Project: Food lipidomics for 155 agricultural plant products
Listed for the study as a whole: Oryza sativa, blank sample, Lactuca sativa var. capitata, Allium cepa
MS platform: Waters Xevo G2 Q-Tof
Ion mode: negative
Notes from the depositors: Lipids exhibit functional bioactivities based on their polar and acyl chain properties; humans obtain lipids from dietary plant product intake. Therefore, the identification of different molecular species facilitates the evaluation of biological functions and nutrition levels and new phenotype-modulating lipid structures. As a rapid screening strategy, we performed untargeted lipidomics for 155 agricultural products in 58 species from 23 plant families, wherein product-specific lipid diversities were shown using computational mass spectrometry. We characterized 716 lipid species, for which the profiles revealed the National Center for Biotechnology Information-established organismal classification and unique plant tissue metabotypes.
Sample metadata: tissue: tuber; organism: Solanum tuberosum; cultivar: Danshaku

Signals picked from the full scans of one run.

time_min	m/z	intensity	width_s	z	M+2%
12.68	146.965	4.5e2	2	-	-
12.68	187.943	3.7e2	2	-	-
12.68	134.897	1.6e2	2	-	-
12.68	130.992	1.7e2	2	-	-
12.69	320.716	3.4e2	3	-	-
12.69	201.954	3.0e2	1	-	-
12.69	121.042	1.2e2	4	-	-
12.69	144.881	5.0e2	4	-	-
12.69	693.444	2.3e2	3	-	-
12.69	101.934	1.2e2	4	-	-
12.70	322.711	4.2e2	4	-	-
12.70	123.051	1.4e2	2	-	-
12.70	142.884	4.6e2	2	-	-
12.70	119.949	1.5e2	1	-	-
12.71	299.203	3.2e2	3	-	-
12.71	219.850	3.0e2	3	-	-
12.71	174.953	1.8e2	3	-	-
12.71	156.893	1.0e2	4	-	-
12.71	125.036	9.8e1	2	-	-
12.72	756.453	1.4e2	2	-	-
12.73	671.461	4.5e2	2	-	-
12.74	255.827	2.2e2	2	-	-
12.74	243.899	3.9e2	6	-	-
12.75	146.966	4.2e2	5	-	-
12.77	671.453	4.2e2	3	-	-
12.77	123.056	1.7e2	2	-	-
12.77	106.041	1.0e2	2	-	-
12.77	139.006	1.5e2	2	-	-
12.78	219.849	3.3e2	2	-	-
12.78	669.453	2.0e2	6	-	-
12.79	216.879	2.0e2	2	-	-
12.79	157.046	1.2e2	1	-	-
12.79	324.714	2.6e2	2	-	-
12.80	243.898	3.0e2	2	-	-
12.80	187.860	2.2e2	2	-	-
12.80	693.437	1.9e2	2	-	-
12.80	671.467	4.8e2	2	-	-
12.80	121.042	2.2e2	1	-	-
12.82	146.968	3.7e2	4	-	-
12.82	162.841	1.3e2	2	-	-
12.83	136.052	1.4e2	3	-	-
12.83	145.054	1.1e2	2	-	-
12.83	257.815	2.8e2	4	-	-
12.84	318.719	2.1e2	1	-	-
12.84	263.890	1.8e2	4	-	-
12.84	141.867	1.7e2	2	-	-
12.84	322.715	4.0e2	8	-	-
12.84	219.848	3.7e2	4	-	-
12.84	160.845	2.4e2	5	-	-
12.84	106.042	1.6e2	3	-	-
12.84	214.884	1.5e2	3	-	-
12.84	224.902	1.3e2	2	-	-
12.85	696.472	2.4e2	4	-	-
12.85	324.715	2.4e2	2	-	-
12.85	245.899	1.5e2	3	-	-
12.86	162.837	3.2e2	2	-	-
12.86	109.033	1.2e2	3	-	-
12.87	142.879	4.9e2	2	-	-
12.87	144.885	3.7e2	2	-	-
12.87	134.036	2.9e2	1	-	-
12.88	107.026	3.8e2	2	-	-
12.88	669.448	2.2e2	2	-	-
12.88	123.057	1.4e2	1	-	-
12.88	174.959	1.6e2	1	-	-
12.89	100.934	3.0e2	3	-	-
12.89	197.904	2.0e2	2	-	-
12.89	263.888	1.7e2	2	-	-
12.90	162.845	4.2e2	1	-	-
12.90	243.897	3.2e2	6	-	-
12.90	257.817	2.3e2	2	-	-
12.91	219.843	4.1e2	3	-	-
12.91	109.041	4.9e2	4	-	-
12.91	324.717	1.6e2	2	-	-
12.92	671.450	2.9e2	3	-	-
12.92	143.864	2.8e2	1	-	-
12.92	693.453	2.4e2	3	-	-
12.92	697.490	1.4e2	2	-	-
12.92	137.009	1.2e2	2	-	-
12.94	148.046	1.1e2	2	-	-
12.94	182.836	2.8e2	3	-	-
12.94	141.867	1.2e2	2	-	-
12.94	121.037	2.3e2	3	-	-
12.95	148.053	1.8e2	3	-	-
12.95	109.036	4.1e2	2	-	-
12.96	187.863	4.3e2	4	-	-
12.96	134.034	2.1e2	3	-	-
12.96	696.466	1.6e2	3	-	-
12.96	130.966	2.3e2	3	-	-
12.97	162.840	2.5e2	2	-	-
12.97	160.840	3.8e2	2	-	-
12.98	221.842	3.9e2	2	-	-
12.98	671.475	3.6e2	3	-	-
12.98	144.879	2.5e2	4	-	-
12.98	146.966	4.4e2	8	-	-
12.99	324.712	2.6e2	6	-	-
12.99	121.038	1.8e2	2	-	-
13.00	304.913	3.4e2	2	-	-
13.00	141.870	1.4e2	2	-	-
13.01	320.712	4.5e2	4	-	-
13.01	160.837	4.8e2	2	-	-
